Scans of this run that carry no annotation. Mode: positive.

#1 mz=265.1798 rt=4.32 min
Minor (5-25%):
55.019, 71.050, 81.070, 93.070, 95.086, 107.086, 111.081, 121.101, 133.101, 135.117, 143.085, 149.133, 157.101, 169.101, 170.109, 172.120, 183.117, 185.132, 186.140, 189.127, 196.125, 211.148
Major (25-60%):
119.086, 131.085, 145.101, 159.117, 163.112, 173.132, 175.148, 187.148, 193.159, 207.138, 229.159
Dominant (>60%):
73.029, 105.070, 171.117

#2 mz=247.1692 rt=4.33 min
Minor (5-25%):
71.050, 81.070, 95.086, 105.070, 131.086, 156.093, 157.101, 161.132, 163.112, 170.109, 172.120, 173.096, 186.138, 193.158, 199.148, 201.127, 201.164, 203.143
Major (25-60%):
55.019, 73.029, 119.086, 143.085, 145.101, 169.101, 175.148, 183.117, 185.132, 187.148, 196.125, 211.148, 229.159, 247.169
Dominant (>60%):
159.117, 171.117, 173.132, 189.127

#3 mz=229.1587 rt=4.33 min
Trace (<5%):
81.070, 129.070, 144.089, 174.135, 182.109, 184.120, 187.113, 188.151, 197.127, 199.148, 201.127, 201.164, 212.151
Minor (5-25%):
105.070, 119.086, 131.085, 145.101, 155.085, 156.093, 157.101, 159.117, 170.109, 172.121, 173.096, 181.101, 183.117, 186.140, 196.125
Major (25-60%):
143.085, 169.101, 173.132, 185.132, 187.148, 211.148
Dominant (>60%):
171.117, 229.159

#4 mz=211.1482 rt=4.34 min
Trace (<5%):
55.055, 105.070, 119.086, 143.085, 156.093, 157.101, 168.093, 171.113, 184.120
Minor (5-25%):
155.085, 170.109, 181.101, 182.109, 197.128
Major (25-60%):
169.101, 183.117, 196.125
Dominant (>60%):
211.148

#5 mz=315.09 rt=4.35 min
Trace (<5%):
121.065, 121.101, 123.117, 135.081, 147.080, 189.091, 229.122, 272.065, 282.112, 297.184, 301.066
Minor (5-25%):
163.075, 165.127
Major (25-60%):
300.063
Dominant (>60%):
315.086

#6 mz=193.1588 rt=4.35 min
Trace (<5%):
55.055, 57.070, 69.070, 71.050, 79.055, 83.049, 83.086, 85.065, 91.055, 99.081, 107.960, 109.101, 120.089, 123.081, 123.116, 133.065, 135.044, 147.117, 150.136, 151.111, 165.091, 176.151
Minor (5-25%):
81.070, 93.070, 95.086, 105.070, 107.086, 111.081, 121.101, 133.101, 135.117, 137.096, 149.132
Major (25-60%):
119.086, 175.148
Dominant (>60%):
193.159

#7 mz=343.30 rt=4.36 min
Trace (<5%):
135.044, 137.060, 149.059, 183.174, 195.081, 221.096, 223.075, 227.106, 251.106, 253.086, 255.101, 284.101, 297.112, 327.086
Minor (5-25%):
225.091, 241.235, 282.088, 283.096, 310.083, 328.094
Dominant (>60%):
240.232

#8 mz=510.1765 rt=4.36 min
Trace (<5%):
114.091, 138.055, 147.044, 167.034, 167.057, 190.086, 194.045, 268.097, 314.102
Minor (5-25%):
122.068, 165.055, 166.049, 180.065, 183.065, 230.117, 258.112, 287.114
Major (25-60%):
286.107
Dominant (>60%):
121.065

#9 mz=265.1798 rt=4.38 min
Trace (<5%):
107.085, 170.107
Minor (5-25%):
55.018, 71.050, 81.070, 95.086, 111.080, 133.101, 135.117, 143.085, 149.132, 153.091, 157.101, 169.101, 172.121, 177.127, 183.117, 185.132, 188.151, 189.127, 196.124, 211.148
Major (25-60%):
119.086, 131.086, 145.101, 159.116, 163.112, 173.132, 175.148, 187.148, 193.158, 207.138, 229.158
Dominant (>60%):
73.029, 105.070, 171.116

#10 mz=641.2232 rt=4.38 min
Trace (<5%):
71.050, 114.092, 119.050, 163.039, 377.102, 455.139, 472.147, 487.135, 489.152, 499.138, 515.167, 522.182, 533.176, 535.195, 591.185
Minor (5-25%):
165.054, 379.081, 393.096, 419.111, 453.132, 471.143, 486.161, 504.174, 513.153, 521.181, 532.167, 546.181, 547.159, 549.172, 564.195
Major (25-60%):
485.159, 503.170, 531.166, 545.180, 581.202
Dominant (>60%):
563.190

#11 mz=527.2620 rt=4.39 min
Trace (<5%):
73.029, 105.070, 121.101, 125.057, 159.116, 171.116, 175.149, 187.148, 189.127, 211.147, 229.159, 263.089, 269.151
Minor (5-25%):
114.091, 119.086, 163.112, 173.132, 201.088, 207.138, 257.151, 288.165, 497.247, 527.259
Dominant (>60%):
287.161

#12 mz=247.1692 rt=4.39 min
Minor (5-25%):
55.018, 95.086, 105.070, 121.101, 133.100, 135.080, 156.094, 157.101, 160.121, 163.111, 170.109, 173.095, 188.151, 193.158, 199.148, 201.127, 201.164, 203.141
Major (25-60%):
73.029, 119.086, 143.085, 145.101, 169.101, 175.148, 183.117, 185.132, 187.148, 189.127, 196.124, 211.148, 224.927, 229.158, 247.169
Dominant (>60%):
159.117, 171.116, 173.132

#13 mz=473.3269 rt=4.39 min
Minor (5-25%):
69.070, 81.070, 83.086, 85.065, 93.070, 113.096, 119.086, 135.117, 137.132, 145.101, 149.132, 159.117, 161.132, 171.117, 173.133, 176.152, 177.164, 183.117, 185.132, 187.148, 189.128, 201.127, 201.164, 203.179, 215.143, 215.179, 279.211
Major (25-60%):
107.086, 121.101, 123.117, 127.112, 133.101, 147.117
Dominant (>60%):
95.086, 109.101, 175.148

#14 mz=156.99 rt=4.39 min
Trace (<5%):
53.940, 72.938, 110.071, 113.964, 114.966, 126.955
Minor (5-25%):
78.997, 92.948, 97.008, 133.974
Major (25-60%):
74.938, 106.992
Dominant (>60%):
115.964, 125.002

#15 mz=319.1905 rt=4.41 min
Trace (<5%):
69.070, 121.101, 133.101, 145.065, 147.080, 150.063, 159.080, 161.095, 199.111, 203.107, 301.179
Minor (5-25%):
163.075
Major (25-60%):
149.060
Dominant (>60%):
319.190

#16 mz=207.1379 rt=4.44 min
Trace (<5%):
95.086, 133.975, 177.090, 192.114
Minor (5-25%):
115.964, 184.969
Dominant (>60%):
207.138

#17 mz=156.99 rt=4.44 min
Trace (<5%):
53.940, 72.938, 110.071, 113.964, 114.967, 126.955
Minor (5-25%):
78.997, 92.948, 97.008, 133.974
Major (25-60%):
74.938, 106.992, 125.002
Dominant (>60%):
115.964

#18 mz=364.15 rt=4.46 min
Trace (<5%):
121.101, 202.086, 228.102, 268.123
Minor (5-25%):
176.070, 188.070, 189.074, 216.102, 267.121, 310.170, 326.175, 345.144, 346.139
Major (25-60%):
266.117, 309.167
Dominant (>60%):
308.164, 364.149

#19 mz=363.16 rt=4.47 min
Trace (<5%):
114.091, 133.101, 189.073, 202.086, 214.087, 228.101, 326.174, 345.144
Minor (5-25%):
64.025, 121.101, 176.070, 188.070, 216.101, 267.121, 344.141, 346.138
Major (25-60%):
266.117, 309.167
Dominant (>60%):
308.164

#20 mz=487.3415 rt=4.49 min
Minor (5-25%):
81.070, 83.086, 93.070, 95.086, 105.070, 107.085, 109.101, 131.085, 135.080, 135.116, 147.117, 157.101, 159.079, 161.096, 169.100, 171.116, 183.116, 197.132, 199.148, 203.142, 209.132, 211.148, 229.158, 265.194, 283.204, 302.219
Major (25-60%):
71.086, 73.029, 121.101, 133.101, 145.100, 159.117, 173.132, 175.148
Dominant (>60%):
119.086, 301.216

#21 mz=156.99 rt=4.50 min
Trace (<5%):
53.940, 72.938, 110.071, 113.964, 114.967, 126.955
Minor (5-25%):
78.997, 92.948, 97.008, 133.974
Major (25-60%):
74.938, 106.992
Dominant (>60%):
115.964, 125.002

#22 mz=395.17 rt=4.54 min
Trace (<5%):
99.100, 395.174
Minor (5-25%):
182.154, 312.119, 365.063
Major (25-60%):
311.117
Dominant (>60%):
98.097

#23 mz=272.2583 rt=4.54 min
Trace (<5%):
85.102
Minor (5-25%):
57.071, 71.086
Major (25-60%):
58.066, 104.071
Dominant (>60%):
272.258

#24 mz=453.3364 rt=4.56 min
Minor (5-25%):
83.049, 83.086, 125.096, 131.086, 149.132, 163.148, 177.164, 191.179, 199.148, 217.159, 241.195, 407.332
Major (25-60%):
81.070, 93.070, 105.070, 109.101, 121.101, 123.117, 133.101, 135.117, 145.101, 147.116, 161.132, 173.132, 175.148, 187.148, 203.179, 213.164, 215.179, 219.174
Dominant (>60%):
95.086, 107.086, 119.085, 159.116, 189.164, 201.164

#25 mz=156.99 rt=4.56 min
Trace (<5%):
53.940, 72.938, 110.071, 113.964, 114.966, 126.955
Minor (5-25%):
78.997, 92.948, 97.008, 133.974
Major (25-60%):
74.938, 106.992, 125.002
Dominant (>60%):
115.964

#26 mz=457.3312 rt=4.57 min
Trace (<5%):
55.055, 159.117, 179.179, 183.117, 187.148, 201.127, 241.158
Minor (5-25%):
57.070, 63.884, 67.055, 69.070, 83.086, 93.070, 96.089, 97.102, 107.086, 119.085, 121.101, 133.101, 135.117, 138.136, 145.101, 147.117, 149.132, 171.117, 173.132, 185.132, 197.132, 213.126, 215.143, 225.164
Major (25-60%):
109.101, 123.117
Dominant (>60%):
81.070, 95.086, 137.132

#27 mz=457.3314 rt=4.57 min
Trace (<5%):
97.101, 161.132, 173.132, 185.132, 199.112
Minor (5-25%):
55.055, 57.071, 67.055, 69.070, 82.074, 83.086, 93.070, 96.089, 107.086, 110.105, 119.086, 121.101, 124.120, 135.117, 138.136, 145.101, 147.117, 149.132, 157.101, 159.116, 171.116, 197.133, 201.127, 213.128, 215.143, 225.164
Major (25-60%):
109.101, 123.117
Dominant (>60%):
81.070, 95.086, 137.132

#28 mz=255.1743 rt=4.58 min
Trace (<5%):
199.112, 255.174
Minor (5-25%):
55.055, 72.081, 83.086, 186.099
Dominant (>60%):
185.096

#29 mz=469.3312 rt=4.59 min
Minor (5-25%):
69.070, 71.086, 81.070, 83.086, 93.070, 95.086, 105.070, 107.085, 109.101, 114.091, 119.086, 121.101, 127.111, 131.086, 133.101, 135.117, 145.101, 147.117, 157.101, 159.117, 161.133, 169.101, 171.117, 173.132, 175.148, 183.116, 185.132, 187.111, 197.132, 199.148, 223.148, 225.163, 265.193, 284.209, 409.274
Dominant (>60%):
283.205

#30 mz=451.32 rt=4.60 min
Minor (5-25%):
69.071, 71.086, 81.070, 105.070, 109.102, 121.101, 133.101, 135.117, 147.116, 161.133, 169.100, 173.133, 183.117, 187.112, 187.149, 195.117, 197.133, 209.133, 211.149, 265.195, 284.210
Major (25-60%):
83.086, 93.070, 95.086, 107.086, 119.086, 127.112, 145.101, 157.101, 159.116, 171.116, 199.148, 229.159, 351.232, 409.273
Dominant (>60%):
283.205

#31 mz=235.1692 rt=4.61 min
Trace (<5%):
69.070, 81.070, 107.085, 109.065, 121.101, 135.117, 147.117, 149.132, 175.112, 189.164
Minor (5-25%):
57.070, 64.988, 93.070, 95.086, 111.081, 123.080, 131.085, 133.101, 145.101, 156.093, 157.101, 160.120, 170.109, 179.106, 199.148
Major (25-60%):
105.070, 119.086, 163.112, 171.117, 173.132, 175.148, 177.127, 193.159, 217.158, 235.169
Dominant (>60%):
159.117

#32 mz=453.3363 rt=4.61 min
Minor (5-25%):
69.070, 83.050, 83.086, 131.085, 163.148, 177.163, 191.144, 199.148, 205.158, 407.332
Major (25-60%):
81.070, 93.070, 105.070, 109.101, 114.091, 123.117, 135.117, 145.101, 147.117, 149.132, 159.117, 161.132, 173.132, 175.148, 187.148, 189.164, 203.179, 213.164, 215.179, 219.174
Dominant (>60%):
95.086, 107.086, 119.085, 121.101, 133.101, 201.164

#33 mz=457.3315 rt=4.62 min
Minor (5-25%):
57.070, 67.054, 69.070, 83.086, 93.070, 105.070, 107.086, 119.086, 121.101, 131.085, 133.101, 135.116, 145.101, 147.117, 149.132, 157.101, 159.117, 161.132, 171.116, 175.148, 177.128, 183.115, 185.132, 189.163, 194.986, 199.148, 201.163, 213.127, 215.143, 239.179
Major (25-60%):
109.101, 123.117, 173.132
Dominant (>60%):
81.070, 95.086, 137.132

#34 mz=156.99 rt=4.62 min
Trace (<5%):
53.940, 72.938, 110.071, 113.964, 114.966, 126.955
Minor (5-25%):
78.997, 92.948, 97.008, 133.974
Major (25-60%):
74.938, 106.992, 125.002
Dominant (>60%):
115.964

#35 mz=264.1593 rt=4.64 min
Trace (<5%):
93.034, 124.048
Minor (5-25%):
57.071, 95.049, 111.044, 149.023, 167.053, 264.159
Dominant (>60%):
123.044, 166.050

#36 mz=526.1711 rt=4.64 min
Trace (<5%):
93.070, 218.081, 235.079, 246.113, 275.110, 302.102, 312.086, 420.142, 448.143
Minor (5-25%):
122.068, 165.054, 183.065, 190.086, 234.076, 274.106, 284.091
Dominant (>60%):
121.065

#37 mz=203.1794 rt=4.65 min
Trace (<5%):
55.055, 67.055, 69.070, 108.089, 116.952, 134.961, 135.116, 146.105, 148.120, 159.116, 162.974, 175.074
Minor (5-25%):
91.054, 93.070, 120.089, 121.101, 123.117, 133.101, 176.151, 180.984
Major (25-60%):
81.070, 84.960, 95.086, 105.070, 107.086, 109.101, 147.117, 161.132
Dominant (>60%):
119.086, 175.148, 203.179

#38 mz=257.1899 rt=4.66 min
Trace (<5%):
95.086, 111.117, 123.117, 145.101, 149.096, 160.084, 202.131, 234.951
Minor (5-25%):
55.055, 57.071, 64.948, 83.086, 97.101, 135.080, 162.099, 174.100, 175.111, 188.115, 215.142, 257.190
Major (25-60%):
69.070, 121.065, 147.080, 159.080, 161.096, 187.111, 201.127
Dominant (>60%):
173.096

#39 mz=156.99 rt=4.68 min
Trace (<5%):
53.940, 72.938, 110.071, 113.964, 114.965, 126.955
Minor (5-25%):
78.997, 92.948, 97.008, 133.974
Major (25-60%):
74.938, 106.992, 125.002
Dominant (>60%):
115.964

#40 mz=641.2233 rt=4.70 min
Trace (<5%):
125.097, 179.070, 361.069, 393.097, 453.128, 485.157, 487.136, 488.141, 510.147, 522.185, 532.168, 548.158, 550.178, 578.202, 581.116
Minor (5-25%):
163.039, 395.075, 411.106, 439.104, 455.137, 471.139, 504.170, 505.148, 513.151, 531.165, 533.177, 545.177, 547.159, 564.192, 582.205, 591.184
Major (25-60%):
503.171, 521.180, 549.175
Dominant (>60%):
563.191, 581.201

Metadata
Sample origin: Euphorbiaceae
Mass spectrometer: Q-Exactive Plus
Study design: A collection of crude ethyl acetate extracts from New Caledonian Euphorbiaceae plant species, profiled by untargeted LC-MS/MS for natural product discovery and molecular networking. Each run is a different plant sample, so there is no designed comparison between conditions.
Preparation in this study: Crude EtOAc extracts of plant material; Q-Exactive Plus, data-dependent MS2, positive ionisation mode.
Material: plant crude extract
Method: Q-Exactive Plus, ddMS2, positive mode
Setting: New Caledonia
Extract: ethyl acetate
Data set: New Caledonian Euphorbiaceae part1
Keywords: euphorbiaceae, new-caledonia
MassIVE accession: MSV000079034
